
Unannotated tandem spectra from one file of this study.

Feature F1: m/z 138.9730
108.9623(1000)

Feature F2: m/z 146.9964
108.9623(1000)

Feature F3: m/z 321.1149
201.0068(1000)

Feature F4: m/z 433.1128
284.0667(1000), 297.0755(27), 313.0706(126)

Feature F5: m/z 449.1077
287.0553(1000), 288.0582(99)

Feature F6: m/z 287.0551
287.0552(1000)

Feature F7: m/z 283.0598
165.0180(11), 283.0599(1000)

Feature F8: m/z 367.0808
283.0599(1000), 309.0753(154), 313.0703(35)

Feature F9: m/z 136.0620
136.0620(1000)

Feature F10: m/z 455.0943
283.0600(1000)

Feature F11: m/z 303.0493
287.0545(1000)

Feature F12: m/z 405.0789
287.0545(1000)
